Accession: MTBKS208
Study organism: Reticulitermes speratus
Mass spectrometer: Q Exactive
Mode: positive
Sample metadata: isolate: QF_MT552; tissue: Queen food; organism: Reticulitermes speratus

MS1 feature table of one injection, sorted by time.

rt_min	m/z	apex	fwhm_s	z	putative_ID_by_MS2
2.11	297.083	1.8e6	8	1
2.11	371.101	1.3e6	8	1
2.11	223.064	5.5e5	8	1
2.11	299.062	4.7e5	8	-
2.11	287.222	3.2e5	8	1	2,2,4-Trimethyl-1,3-pentadienol diisobutyrate, C16H30O4 [M+H]+
2.58	223.097	3.6e5	19	-
2.61	304.230	5.7e5	64	1
2.61	242.035	4.0e5	553	-
2.61	318.227	3.5e5	64	-	C16H32NO5+
2.65	287.222	2.7e7	82	1	2,2,4-Trimethyl-1,3-pentadienol diisobutyrate, C16H30O4 [M+H]+
2.65	404.207	4.0e6	11	1	C22H30NO6+
2.65	387.180	1.7e6	11	1
2.65	255.159	7.1e5	9	-
2.65	272.186	6.9e5	9	-	C14H26NO4+
2.65	304.234	4.5e5	64	1
2.69	320.243	1.7e6	104	1	C16H34NO5+
2.69	328.915	4.9e5	11	-
2.73	304.248	9.4e7	142	1
2.76	305.216	4.9e5	92	1
2.79	393.286	2.6e7	10	1
2.79	376.259	6.3e6	10	1
2.79	304.218	1.4e6	113	-
2.79	436.317	6.2e5	12	1
2.97	360.990	8.2e5	30	-
2.97	328.915	7.3e5	11	-
2.97	332.959	5.3e5	17	-
2.97	404.816	3.3e5	13	-
3.00	327.008	4.1e5	16	1
3.20	328.915	1.0e6	9	1
3.20	404.816	4.5e5	13	-
3.24	360.991	8.4e5	13	-
3.28	249.206	7.7e5	13	1	C13H29O4+
3.48	404.816	3.0e5	15	-
3.52	328.915	7.6e5	12	-
3.52	312.943	3.1e5	16	-
3.75	328.915	9.5e5	13	-
3.79	404.816	4.1e5	13	-
4.03	328.915	9.3e5	11	-
4.03	404.816	4.4e5	14	-
4.10	312.943	2.9e5	14	-
4.30	404.816	3.4e5	13	-
4.37	328.915	6.6e5	13	-
4.60	343.295	7.3e5	10	1	C19H39N2O3+
4.60	360.991	7.0e5	10	-
4.60	328.915	6.0e5	9	1
4.60	404.816	3.0e5	9	-
4.96	328.915	4.3e5	14	-
5.13	360.991	6.2e5	14	-
5.13	328.915	5.4e5	11	-
5.13	332.959	4.0e5	12	-
5.29	346.222	1.0e6	9	1	C17H32NO6+
5.43	328.915	5.6e5	12	-
5.43	304.297	5.5e5	12	-
5.53	294.206	1.0e6	10	1	C17H28NO3+
5.63	328.915	8.4e5	14	-
5.63	404.816	3.7e5	26	-
5.95	330.227	3.2e5	10	1
6.03	328.915	6.4e5	10	1
6.03	404.816	3.3e5	10	-
6.32	360.991	7.2e5	32	-
6.32	328.915	5.2e5	10	-
6.32	332.959	3.9e5	32	-
6.36	304.266	3.4e5	168	-
6.59	343.259	4.2e5	10	1	C18H35N2O4+
6.85	328.915	4.7e5	8	-
6.95	573.901	3.9e6	16	-
6.95	527.859	7.9e5	8	-
6.95	379.014	6.7e5	17	1
6.95	350.982	3.9e5	8	-
7.08	360.238	3.3e5	10	-
7.23	573.900	1.3e6	13	-
7.23	555.854	4.8e5	9	-
7.23	267.172	2.9e5	11	1
7.30	279.159	2.8e6	12	1
7.30	296.258	4.1e5	10	1	C18H34NO2+
7.33	259.190	6.0e5	14	1
7.40	355.259	1.1e6	8	1
7.40	360.238	4.6e5	10	1
7.40	338.232	2.9e5	8	1	C19H32NO4+
7.53	328.915	5.3e5	10	-
7.53	332.959	3.4e5	10	-
7.59	279.159	2.8e6	12	1
7.59	404.264	3.5e5	10	1
7.95	296.259	5.8e5	10	-
8.09	360.991	7.5e5	14	1
8.09	328.915	4.7e5	11	-
8.09	332.959	2.9e5	14	-
8.45	372.241	3.7e5	10	1
8.62	296.259	3.5e5	10	-
8.89	304.266	3.2e5	76	-
8.92	416.268	5.5e5	10	1
8.96	328.915	4.1e5	15	-
8.96	369.160	3.5e5	10	1
8.99	247.227	3.4e6	10	1
8.99	264.253	2.4e6	10	1	C14H34NO3+
8.99	308.279	1.1e6	10	1	C16H38NO4+
8.99	291.253	7.6e5	8	1	C16H35O4+
8.99	332.331	5.7e5	10	1
9.09	389.112	5.3e5	10	1
9.09	406.138	3.4e5	10	1
9.16	460.294	4.6e5	10	1
9.19	573.900	4.1e5	10	1
9.23	328.915	3.3e5	8	-
9.33	504.320	3.9e5	10	1
9.51	390.321	3.8e6	11	1
9.51	355.284	2.3e6	11	1	C21H39O4+
9.51	373.295	1.7e6	11	1
9.51	328.915	4.7e5	11	-
9.51	395.277	3.9e5	11	1
9.54	339.289	8.1e5	11	1	C21H39O3+
9.54	265.253	5.0e5	11	-
9.57	357.300	3.5e6	11	1
9.57	375.311	2.0e6	11	1
9.57	392.337	9.9e5	11	1
9.57	397.293	6.2e5	11	1
9.71	362.290	3.4e5	11	1
9.75	573.900	2.1e6	11	1
9.75	555.854	1.2e6	11	-
9.75	545.869	7.2e5	13	-
9.75	554.870	6.0e5	11	-
9.75	527.859	4.0e5	11	-
9.75	513.842	3.5e5	11	-
9.75	571.905	3.5e5	13	-
9.79	360.991	7.3e5	11	1
9.79	328.915	4.7e5	9	1
9.99	390.322	4.9e5	10	1
10.06	403.233	9.5e5	10	1
10.06	328.915	5.2e5	8	-
10.06	358.259	3.1e5	10	1
10.10	357.300	4.0e5	12	-
10.33	298.274	2.9e5	11	-	C18H36NO2+
10.37	390.321	3.8e6	9	1
10.37	355.284	1.7e6	11	1
10.37	373.295	1.3e6	9	1	C21H41O5+
10.37	328.915	5.2e5	7	-
10.37	395.277	4.5e5	11	1
10.41	332.959	3.4e5	11	-
10.50	357.300	1.5e6	10	1	MG 18:1, C21H40O4 [M+H]+
10.50	375.310	9.1e5	10	1
10.50	392.337	8.3e5	10	1
10.50	397.293	3.0e5	10	-
10.54	573.901	4.4e5	25	-
10.54	304.267	3.3e5	85	-
10.85	390.321	6.6e6	10	1
10.85	355.284	2.5e6	10	1
10.85	373.295	1.7e6	10	1
10.85	395.277	7.9e5	10	1
10.85	328.915	4.3e5	8	-
10.85	326.378	3.8e5	10	1
10.95	372.347	3.8e5	9	1	C22H46NO3+
10.99	328.915	4.1e5	15	-
10.99	332.959	2.9e5	25	-
11.03	357.300	2.7e6	11	1	MG 18:1, C21H40O4 [M+H]+
11.03	392.337	1.9e6	11	1	C21H46NO5+
11.03	375.310	1.4e6	11	1
11.03	339.289	5.4e5	11	1	C21H39O3+
11.03	265.253	3.8e5	11	1
11.06	397.292	5.6e5	11	1
11.28	573.900	5.4e5	8	-
11.44	390.321	4.2e5	8	1
11.71	360.990	8.1e5	20	-
11.71	328.915	4.6e5	10	-
11.98	304.267	3.2e5	224	-
12.46	360.990	7.6e5	10	1
12.46	328.915	4.3e5	8	-
12.46	332.959	2.9e5	10	-
12.65	394.316	2.9e5	10	1
12.73	360.991	6.1e5	10	-
12.83	438.343	3.7e5	10	1	C22H48NO7+
12.96	394.316	4.5e5	8	1	C20H44NO6+
12.99	573.900	1.1e6	14	-
13.09	336.326	3.9e5	10	1
13.39	573.900	9.5e5	10	1
13.39	424.363	3.9e5	10	1
13.42	480.157	6.0e5	10	1
13.42	463.131	3.5e5	8	1
13.53	380.337	4.8e5	10	1
13.56	336.326	3.0e5	10	1
13.63	444.204	4.5e5	12	1
13.66	397.191	9.2e5	16	1
13.66	433.274	7.1e5	16	1	C29H37O3+
13.66	387.205	7.0e5	16	1
13.66	403.178	5.6e5	12	-
13.66	462.227	4.5e5	16	1
13.66	371.228	3.1e5	16	1
13.69	658.411	2.2e6	10	1
13.69	689.451	1.0e6	12	1
13.69	320.279	1.0e6	10	1	C17H38NO4+
13.69	303.254	9.9e5	10	-
13.69	629.457	9.3e5	10	1
13.69	285.243	5.1e5	12	1
13.69	402.170	4.7e5	16	-
13.69	336.311	4.4e5	10	1
13.69	373.216	3.3e5	14	1
13.69	673.474	3.0e5	12	1
13.73	573.900	8.6e5	10	-
13.73	416.222	3.8e5	16	1
13.83	292.284	5.2e5	10	1	C16H38NO3+
13.83	275.258	4.6e5	10	1
14.13	360.991	3.5e5	14	1
